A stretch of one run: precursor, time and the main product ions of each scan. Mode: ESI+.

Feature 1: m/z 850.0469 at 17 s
1. 248.916,7
2. 311.661,6
3. 352.994,6
4. 359.951,9
5. 563.968,12
6. 675.804,8
7. 696.012,6
8. 807.996,100
9. 809.009,11
10. 850.051,20

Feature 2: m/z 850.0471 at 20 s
1. 175.986,6
2. 247.922,6
3. 339.941,6
4. 655.969,10
5. 675.981,15
6. 678.430,5
7. 807.523,7
8. 808.002,100
9. 809.016,14
10. 850.045,28

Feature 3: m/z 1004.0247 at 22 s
1. 475.796,13
2. 769.867,7
3. 818.707,9
4. 825.798,8
5. 826.712,9
6. 922.012,19
7. 943.888,11
8. 943.997,100
9. 944.999,37
10. 946.401,7

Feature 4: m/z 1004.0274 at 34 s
1. 475.032,6
2. 740.735,6
3. 830.808,7
4. 833.880,6
5. 835.381,6
6. 943.846,7
7. 943.904,8
8. 943.989,100
9. 944.974,15
10. 945.017,16

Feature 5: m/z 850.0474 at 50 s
1. 182.974,8
2. 265.979,10
3. 451.955,10
4. 657.001,8
5. 660.393,9
6. 668.335,8
7. 694.002,8
8. 807.994,100
9. 809.013,18
10. 850.052,47

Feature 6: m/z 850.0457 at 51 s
1. 204.950,8
2. 229.953,9
3. 299.922,11
4. 472.939,10
5. 675.986,16
6. 744.889,8
7. 807.997,100
8. 808.995,27
9. 810.012,8
10. 850.042,36

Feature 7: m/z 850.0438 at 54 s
1. 411.945,9
2. 431.945,11
3. 592.016,8
4. 653.943,10
5. 675.980,14
6. 681.732,9
7. 807.888,9
8. 808.000,100
9. 808.997,28
10. 850.052,37

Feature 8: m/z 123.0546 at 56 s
1. 80.054,12
2. 88.025,11
3. 97.028,21
4. 100.031,13
5. 106.991,5
6. 107.067,10
7. 120.045,11
8. 123.053,100

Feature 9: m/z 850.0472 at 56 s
1. 229.922,9
2. 245.937,14
3. 340.001,9
4. 469.872,9
5. 563.957,14
6. 675.981,12
7. 765.941,11
8. 808.004,100
9. 809.008,9
10. 850.051,46

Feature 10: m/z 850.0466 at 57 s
1. 80.952,9
2. 233.889,8
3. 346.981,6
4. 390.913,7
5. 653.024,6
6. 675.983,9
7. 808.004,100
8. 808.993,16
9. 810.012,7
10. 850.047,50

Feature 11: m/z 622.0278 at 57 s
1. 127.988,6
2. 252.931,6
3. 289.936,8
4. 290.918,6
5. 331.953,7
6. 349.966,9
7. 455.986,13
8. 477.996,7
9. 539.998,10
10. 622.028,100

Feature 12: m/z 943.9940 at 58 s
1. 135.010,13
2. 175.026,10
3. 259.936,12
4. 406.849,10
5. 484.901,11
6. 513.918,13
7. 516.855,17
8. 692.107,10
9. 760.850,12
10. 943.994,100

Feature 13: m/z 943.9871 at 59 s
1. 408.050,6
2. 490.018,8
3. 617.933,13
4. 643.744,8
5. 689.395,7
6. 750.763,7
7. 808.004,7
8. 839.882,9
9. 854.549,9
10. 943.981,100

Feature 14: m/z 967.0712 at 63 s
1. 206.866,7
2. 226.997,6
3. 229.957,6
4. 293.851,6
5. 490.932,6
6. 565.979,6
7. 789.987,14
8. 922.011,100
9. 923.017,14
10. 923.076,6

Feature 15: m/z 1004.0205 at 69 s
1. 704.818,8
2. 715.347,11
3. 797.855,11
4. 800.249,10
5. 810.401,9
6. 922.048,11
7. 938.809,8
8. 943.990,100
9. 944.993,18
10. 950.899,9

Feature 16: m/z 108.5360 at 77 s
1. 87.005,21
2. 98.514,100
3. 106.522,15

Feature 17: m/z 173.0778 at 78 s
1. 75.046,11
2. 84.963,11
3. 109.104,12
4. 125.966,9
5. 132.001,10
6. 132.034,9
7. 147.038,11
8. 150.018,14
9. 162.003,9
10. 173.078,100

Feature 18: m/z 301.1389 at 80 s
1. 85.102,18
2. 109.102,9
3. 172.940,8
4. 211.084,9
5. 219.991,8
6. 239.092,10
7. 241.015,16
8. 278.964,11
9. 289.093,11
10. 301.142,100

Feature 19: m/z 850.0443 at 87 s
1. 246.918,7
2. 430.941,8
3. 445.444,8
4. 471.965,11
5. 563.969,18
6. 583.989,9
7. 675.980,14
8. 808.002,100
9. 808.998,25
10. 850.050,51

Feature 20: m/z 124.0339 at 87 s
1. 78.033,100
2. 88.025,55
3. 96.044,65
4. 107.074,95
5. 119.990,80

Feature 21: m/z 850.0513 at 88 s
1. 254.968,7
2. 471.969,7
3. 500.866,6
4. 521.933,7
5. 675.971,14
6. 712.837,6
7. 808.000,100
8. 809.011,15
9. 809.995,6
10. 850.041,56

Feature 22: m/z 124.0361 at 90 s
1. 80.051,100
2. 107.068,92
3. 112.036,68

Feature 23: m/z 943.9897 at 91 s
1. 248.948,11
2. 508.894,7
3. 573.915,7
4. 627.375,8
5. 628.824,8
6. 684.801,11
7. 746.681,8
8. 818.176,8
9. 896.945,10
10. 943.983,100

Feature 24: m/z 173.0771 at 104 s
1. 93.047,18
2. 131.030,12
3. 133.019,12
4. 145.005,15
5. 150.012,21
6. 150.065,19
7. 155.110,11
8. 162.040,11
9. 167.015,13
10. 173.080,100

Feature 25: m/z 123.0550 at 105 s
1. 80.048,5
2. 88.026,5
3. 97.026,2
4. 111.036,5
5. 123.053,100

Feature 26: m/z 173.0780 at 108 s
1. 75.049,10
2. 84.959,11
3. 88.013,15
4. 99.009,13
5. 131.033,11
6. 150.013,39
7. 151.019,23
8. 167.954,11
9. 168.027,11
10. 173.076,100

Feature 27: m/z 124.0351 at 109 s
1. 97.101,27
2. 124.035,100

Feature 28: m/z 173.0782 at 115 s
1. 84.958,18
2. 131.032,12
3. 148.976,17
4. 149.051,17
5. 150.013,27
6. 151.101,12
7. 155.065,10
8. 168.028,13
9. 168.917,8
10. 173.077,100

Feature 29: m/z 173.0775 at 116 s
1. 84.957,9
2. 85.063,5
3. 149.945,11
4. 150.012,39
5. 151.938,5
6. 155.105,9
7. 161.009,9
8. 173.079,100

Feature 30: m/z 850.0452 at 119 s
1. 370.975,7
2. 416.219,6
3. 435.925,6
4. 540.865,7
5. 563.973,6
6. 583.941,7
7. 765.957,6
8. 807.998,100
9. 808.992,6
10. 850.053,34

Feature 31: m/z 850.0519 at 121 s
1. 225.111,7
2. 543.949,8
3. 651.942,10
4. 655.958,7
5. 675.990,11
6. 695.114,7
7. 807.943,8
8. 808.003,100
9. 808.998,22
10. 850.051,24

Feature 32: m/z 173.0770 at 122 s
1. 138.991,19
2. 142.077,15
3. 144.000,15
4. 148.979,16
5. 149.042,22
6. 150.014,100
7. 150.983,15
8. 159.069,24
9. 169.000,29
10. 173.079,93

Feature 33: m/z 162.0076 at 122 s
1. 84.954,54
2. 107.096,100
3. 116.031,50
4. 132.967,44
5. 134.979,50
6. 148.168,54
7. 149.061,62
8. 151.052,58
9. 157.018,58
10. 160.073,77

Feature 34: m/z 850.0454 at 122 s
1. 146.994,9
2. 350.064,9
3. 447.984,17
4. 658.873,14
5. 675.975,20
6. 699.601,10
7. 807.907,13
8. 807.992,100
9. 809.015,26
10. 850.046,77

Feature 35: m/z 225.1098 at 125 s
1. 91.040,9
2. 123.069,12
3. 139.029,9
4. 145.073,11
5. 159.970,19
6. 163.105,12
7. 201.131,9
8. 207.138,12
9. 217.077,8
10. 225.109,100

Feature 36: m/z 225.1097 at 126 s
1. 89.060,7
2. 97.066,7
3. 111.079,9
4. 137.016,10
5. 146.165,7
6. 159.969,11
7. 199.022,7
8. 212.110,7
9. 213.976,8
10. 225.109,100

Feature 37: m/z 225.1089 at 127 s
1. 109.027,10
2. 116.991,11
3. 151.072,16
4. 152.041,12
5. 154.076,11
6. 178.991,11
7. 186.991,10
8. 201.009,9
9. 208.141,10
10. 225.106,100

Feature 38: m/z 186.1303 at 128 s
1. 89.043,9
2. 127.094,9
3. 135.029,7
4. 145.103,23
5. 163.114,100
6. 164.121,7
7. 181.125,42
8. 182.130,9
9. 183.131,13
10. 186.130,70

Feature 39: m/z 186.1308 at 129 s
1. 121.103,7
2. 151.075,9
3. 163.114,100
4. 164.062,8
5. 164.119,8
6. 167.112,8
7. 181.014,7
8. 181.124,87
9. 182.130,7
10. 186.131,85

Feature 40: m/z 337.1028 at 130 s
1. 95.046,19
2. 111.117,17
3. 117.996,19
4. 123.114,24
5. 158.067,16
6. 168.982,17
7. 214.159,17
8. 223.104,20
9. 318.955,16
10. 337.105,100

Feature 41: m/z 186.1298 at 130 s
1. 123.021,7
2. 145.105,19
3. 163.022,6
4. 163.073,11
5. 163.115,79
6. 167.107,18
7. 181.078,8
8. 181.124,52
9. 182.122,8
10. 186.131,100

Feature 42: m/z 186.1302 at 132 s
1. 145.102,11
2. 154.050,8
3. 163.113,100
4. 164.115,10
5. 167.108,16
6. 171.104,9
7. 181.124,85
8. 181.945,11
9. 182.121,9
10. 186.130,66

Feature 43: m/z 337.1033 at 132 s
1. 97.012,13
2. 149.127,16
3. 155.115,18
4. 168.946,16
5. 197.019,20
6. 220.065,13
7. 271.052,13
8. 321.310,13
9. 329.652,14
10. 337.103,100

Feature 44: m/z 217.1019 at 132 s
1. 95.017,29
2. 125.989,15
3. 155.104,15
4. 167.025,21
5. 174.953,14
6. 186.030,17
7. 199.129,22
8. 207.030,15
9. 211.010,14
10. 217.104,100

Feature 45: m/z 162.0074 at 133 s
1. 77.058,67
2. 97.012,67
3. 107.081,59
4. 117.973,55
5. 129.031,65
6. 139.016,71
7. 139.066,65
8. 146.062,55
9. 160.077,100
10. 162.004,80

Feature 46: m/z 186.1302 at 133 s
1. 75.024,17
2. 93.036,18
3. 145.110,21
4. 154.062,16
5. 163.114,90
6. 164.121,24
7. 167.103,20
8. 173.100,15
9. 181.126,100
10. 186.128,88

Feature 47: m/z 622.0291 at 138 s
1. 241.949,5
2. 245.936,11
3. 322.113,5
4. 359.118,4
5. 393.974,9
6. 397.188,4
7. 436.897,4
8. 477.987,5
9. 540.007,8
10. 622.027,100

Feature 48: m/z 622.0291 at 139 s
1. 274.937,5
2. 289.938,6
3. 333.954,6
4. 393.974,6
5. 459.485,5
6. 468.532,5
7. 477.991,11
8. 502.511,6
9. 540.000,10
10. 622.027,100

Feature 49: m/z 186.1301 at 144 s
1. 75.026,11
2. 95.015,9
3. 127.094,7
4. 145.082,7
5. 145.102,22
6. 163.115,100
7. 164.119,17
8. 181.124,75
9. 182.130,10
10. 186.129,51

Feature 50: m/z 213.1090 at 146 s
1. 84.960,21
2. 107.031,17
3. 125.986,14
4. 129.049,12
5. 133.099,13
6. 143.990,12
7. 153.020,11
8. 189.067,11
9. 195.133,21
10. 213.108,100

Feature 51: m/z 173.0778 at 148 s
1. 84.963,18
2. 115.036,15
3. 132.007,11
4. 150.013,65
5. 150.063,14
6. 153.067,17
7. 164.012,16
8. 170.063,20
9. 171.072,17
10. 173.076,100

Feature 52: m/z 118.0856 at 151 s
1. 89.065,10
2. 118.085,100

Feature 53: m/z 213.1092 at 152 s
1. 126.994,13
2. 141.036,17
3. 151.100,10
4. 162.005,23
5. 195.126,33
6. 198.065,18
7. 198.148,15
8. 200.098,16
9. 205.005,14
10. 213.107,100

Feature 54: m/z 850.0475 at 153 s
1. 175.984,10
2. 281.924,8
3. 637.010,9
4. 656.961,9
5. 675.970,16
6. 682.954,8
7. 807.998,100
8. 808.986,12
9. 809.028,10
10. 850.048,29

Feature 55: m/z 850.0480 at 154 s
1. 83.018,8
2. 183.949,7
3. 186.906,7
4. 245.931,11
5. 317.937,10
6. 543.959,8
7. 563.969,9
8. 807.992,100
9. 808.993,12
10. 850.044,59

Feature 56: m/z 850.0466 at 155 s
1. 406.959,7
2. 461.898,7
3. 543.964,9
4. 655.986,7
5. 675.977,15
6. 744.025,8
7. 746.590,8
8. 808.002,100
9. 808.998,21
10. 850.046,68

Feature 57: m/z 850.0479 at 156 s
1. 340.923,12
2. 563.954,12
3. 630.896,11
4. 672.450,11
5. 675.989,18
6. 696.000,15
7. 807.922,17
8. 808.003,100
9. 809.003,26
10. 850.049,52

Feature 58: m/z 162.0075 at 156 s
1. 76.032,50
2. 97.028,87
3. 117.055,57
4. 117.954,52
5. 119.055,57
6. 137.057,59
7. 147.048,52
8. 151.067,100
9. 151.929,48
10. 157.017,50

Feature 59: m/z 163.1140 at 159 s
1. 87.042,100
2. 89.061,53
3. 107.061,73
4. 137.058,59
5. 148.057,63
6. 148.174,73
7. 149.062,59
8. 151.070,65
9. 153.040,57
10. 160.072,55

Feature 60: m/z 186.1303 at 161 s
1. 75.027,4
2. 93.038,9
3. 127.092,9
4. 163.114,100
5. 164.115,6
6. 165.106,7
7. 181.124,56
8. 181.951,5
9. 182.130,8
10. 186.129,53

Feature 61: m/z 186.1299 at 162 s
1. 75.026,5
2. 97.033,4
3. 101.870,4
4. 127.093,4
5. 145.103,11
6. 163.114,100
7. 164.117,9
8. 167.103,6
9. 181.126,73
10. 186.131,58

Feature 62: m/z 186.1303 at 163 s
1. 127.094,9
2. 145.102,13
3. 163.115,100
4. 164.068,6
5. 164.118,14
6. 173.046,8
7. 181.081,5
8. 181.124,65
9. 182.128,9
10. 186.130,77

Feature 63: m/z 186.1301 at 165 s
1. 75.028,8
2. 82.073,3
3. 93.040,3
4. 127.099,4
5. 145.105,15
6. 162.004,4
7. 163.113,100
8. 181.124,71
9. 181.950,3
10. 186.129,77

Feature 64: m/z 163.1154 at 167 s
1. 89.058,27
2. 105.035,23
3. 126.024,21
4. 126.113,21
5. 129.074,18
6. 137.056,37
7. 149.003,20
8. 149.066,48
9. 160.074,55
10. 163.113,100

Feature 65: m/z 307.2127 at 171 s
1. 107.053,12
2. 139.005,10
3. 155.022,23
4. 163.117,8
5. 171.011,37
6. 223.118,13
7. 239.104,9
8. 287.198,14
9. 305.192,16
10. 307.209,100

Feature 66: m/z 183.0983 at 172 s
1. 76.998,34
2. 137.058,37
3. 149.066,53
4. 150.067,32
5. 151.067,57
6. 155.044,25
7. 159.969,47
8. 160.072,100
9. 177.976,40
10. 183.097,96

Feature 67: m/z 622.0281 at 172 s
1. 268.953,5
2. 287.973,6
3. 351.970,5
4. 353.070,6
5. 385.029,5
6. 386.155,5
7. 475.999,11
8. 477.982,9
9. 558.021,5
10. 622.028,100

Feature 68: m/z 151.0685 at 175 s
1. 76.999,60
2. 89.063,62
3. 97.017,52
4. 109.018,67
5. 109.094,58
6. 125.094,52
7. 138.055,60
8. 144.028,88
9. 148.039,65
10. 149.071,100

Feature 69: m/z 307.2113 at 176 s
1. 109.099,20
2. 153.003,37
3. 171.011,89
4. 175.083,15
5. 223.118,31
6. 224.115,18
7. 239.113,26
8. 289.202,14
9. 289.271,17
10. 307.209,100

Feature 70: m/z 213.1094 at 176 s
1. 84.960,6
2. 97.060,9
3. 135.116,11
4. 137.064,8
5. 162.010,10
6. 191.093,11
7. 195.129,11
8. 196.129,7
9. 203.073,8
10. 213.108,100

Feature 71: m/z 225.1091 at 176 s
1. 125.020,28
2. 151.033,17
3. 157.045,18
4. 179.139,16
5. 185.099,27
6. 191.097,19
7. 201.093,15
8. 212.098,15
9. 221.075,16
10. 225.109,100

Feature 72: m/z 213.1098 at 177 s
1. 122.106,9
2. 137.060,17
3. 159.118,16
4. 162.005,12
5. 189.080,8
6. 194.074,12
7. 195.141,15
8. 197.114,9
9. 200.101,22
10. 213.110,100

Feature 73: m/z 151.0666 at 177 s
1. 79.055,34
2. 80.050,31
3. 89.056,61
4. 111.084,27
5. 134.974,42
6. 135.123,36
7. 137.057,49
8. 138.068,39
9. 141.009,23
10. 151.066,100

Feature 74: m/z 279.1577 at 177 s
1. 84.960,31
2. 112.015,25
3. 131.021,26
4. 149.023,100
5. 205.088,37
6. 217.122,30
7. 220.057,29
8. 259.051,36
9. 260.091,27
10. 263.166,26

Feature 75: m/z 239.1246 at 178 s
1. 95.084,9
2. 96.086,12
3. 125.025,17
4. 140.041,10
5. 169.083,11
6. 172.995,14
7. 204.184,10
8. 221.149,9
9. 237.114,9
10. 239.123,100

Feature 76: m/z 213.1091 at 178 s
1. 86.068,14
2. 129.992,12
3. 144.002,15
4. 158.016,10
5. 162.005,34
6. 172.068,12
7. 183.022,11
8. 189.170,10
9. 200.098,17
10. 213.110,100

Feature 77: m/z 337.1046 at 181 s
1. 186.048,17
2. 215.141,15
3. 239.048,18
4. 265.139,17
5. 268.074,17
6. 303.293,18
7. 321.308,29
8. 335.179,15
9. 335.229,21
10. 337.109,100

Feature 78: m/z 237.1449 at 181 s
1. 119.032,14
2. 132.986,17
3. 137.029,20
4. 137.061,17
5. 151.072,31
6. 164.037,16
7. 168.066,20
8. 202.133,17
9. 221.151,21
10. 237.147,100

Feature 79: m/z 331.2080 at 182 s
1. 149.059,21
2. 164.003,6
3. 171.016,12
4. 172.990,6
5. 200.094,12
6. 223.122,10
7. 253.022,7
8. 309.219,9
9. 329.192,35
10. 331.208,100

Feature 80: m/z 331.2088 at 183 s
1. 99.042,8
2. 149.058,15
3. 171.013,6
4. 173.038,5
5. 191.032,5
6. 289.102,6
7. 307.187,6
8. 307.216,16
9. 329.184,12
10. 331.208,100

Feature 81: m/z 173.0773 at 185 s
1. 75.045,10
2. 113.094,10
3. 132.004,12
4. 134.057,8
5. 149.940,18
6. 150.017,24
7. 154.943,8
8. 155.103,11
9. 169.004,8
10. 173.079,100

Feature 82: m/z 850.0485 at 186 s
1. 257.102,5
2. 291.163,5
3. 300.345,5
4. 319.940,8
5. 420.241,6
6. 563.961,5
7. 808.003,100
8. 808.999,17
9. 810.009,6
10. 850.053,37

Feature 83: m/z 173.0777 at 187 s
1. 84.089,11
2. 122.018,34
3. 128.118,9
4. 132.036,9
5. 146.026,11
6. 149.071,13
7. 149.938,16
8. 150.012,33
9. 169.070,9
10. 173.081,100

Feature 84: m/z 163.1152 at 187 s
1. 79.024,24
2. 93.031,24
3. 107.067,40
4. 121.031,27
5. 129.055,27
6. 137.056,92
7. 140.058,36
8. 149.065,99
9. 160.073,56
10. 163.113,100

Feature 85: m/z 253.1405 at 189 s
1. 117.019,15
2. 163.004,16
3. 164.075,13
4. 177.049,15
5. 181.051,15
6. 188.997,17
7. 237.150,32
8. 241.081,16
9. 248.001,15
10. 253.143,100

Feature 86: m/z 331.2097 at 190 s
1. 109.065,6
2. 149.059,27
3. 171.010,10
4. 225.110,6
5. 246.077,7
6. 307.207,22
7. 308.216,16
8. 309.213,10
9. 329.203,9
10. 331.208,100

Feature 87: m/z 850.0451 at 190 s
1. 320.913,5
2. 388.990,5
3. 431.956,6
4. 608.965,4
5. 675.991,9
6. 807.998,100
7. 808.985,13
8. 809.015,13
9. 810.060,4
10. 850.045,24

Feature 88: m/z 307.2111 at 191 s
1. 153.000,11
2. 155.016,12
3. 171.013,39
4. 172.017,14
5. 173.012,17
6. 175.129,13
7. 189.017,12
8. 223.115,12
9. 305.197,24
10. 307.213,100

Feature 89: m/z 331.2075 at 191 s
1. 105.033,5
2. 149.062,19
3. 150.061,4
4. 153.010,4
5. 171.018,10
6. 239.100,3
7. 307.209,10
8. 329.162,6
9. 329.197,17
10. 331.207,100

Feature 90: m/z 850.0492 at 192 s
1. 245.932,7
2. 431.967,5
3. 563.965,6
4. 572.977,5
5. 583.978,7
6. 658.964,5
7. 675.978,15
8. 808.002,100
9. 809.008,7
10. 850.044,32

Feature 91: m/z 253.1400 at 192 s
1. 91.054,11
2. 122.030,10
3. 142.090,11
4. 161.055,14
5. 166.050,12
6. 175.154,11
7. 180.008,11
8. 206.978,11
9. 207.128,10
10. 253.140,100

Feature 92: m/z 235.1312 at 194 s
1. 83.088,17
2. 95.087,10
3. 113.059,13
4. 148.950,17
5. 165.055,15
6. 177.026,13
7. 181.031,12
8. 195.025,12
9. 218.083,11
10. 235.130,100

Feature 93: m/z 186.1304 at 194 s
1. 75.026,5
2. 93.035,10
3. 107.052,5
4. 127.094,17
5. 145.103,15
6. 163.115,100
7. 164.114,13
8. 181.124,71
9. 182.127,9
10. 186.131,81

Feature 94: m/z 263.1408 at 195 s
1. 120.009,17
2. 158.052,44
3. 166.052,23
4. 191.245,18
5. 196.968,18
6. 199.096,24
7. 200.097,60
8. 201.100,40
9. 209.105,18
10. 263.144,100

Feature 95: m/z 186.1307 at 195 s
1. 75.027,6
2. 107.052,4
3. 127.092,6
4. 145.105,11
5. 163.085,6
6. 163.114,100
7. 164.116,5
8. 181.125,84
9. 182.127,10
10. 186.130,80

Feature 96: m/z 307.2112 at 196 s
1. 99.042,8
2. 137.009,13
3. 137.091,8
4. 153.003,9
5. 155.018,13
6. 171.012,35
7. 200.099,12
8. 223.117,25
9. 239.113,13
10. 307.214,100

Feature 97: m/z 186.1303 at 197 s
1. 93.037,5
2. 127.094,6
3. 145.103,17
4. 163.114,100
5. 164.117,3
6. 181.125,91
7. 182.129,7
8. 186.130,91

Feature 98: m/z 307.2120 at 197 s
1. 153.004,17
2. 154.001,10
3. 155.020,15
4. 156.014,9
5. 171.014,40
6. 223.117,33
7. 236.112,10
8. 239.110,8
9. 305.169,8
10. 307.212,100

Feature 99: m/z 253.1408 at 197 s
1. 90.976,14
2. 121.064,22
3. 125.024,19
4. 150.053,18
5. 167.024,22
6. 172.063,18
7. 181.124,21
8. 245.116,16
9. 248.099,15
10. 253.141,100

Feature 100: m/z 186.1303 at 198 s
1. 75.025,6
2. 107.050,4
3. 127.088,4
4. 145.102,17
5. 163.115,100
6. 164.119,11
7. 181.125,91
8. 182.125,10
9. 186.130,73

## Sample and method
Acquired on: maXis
Run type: blank
Project: CalTech murine model autism study
Keywords: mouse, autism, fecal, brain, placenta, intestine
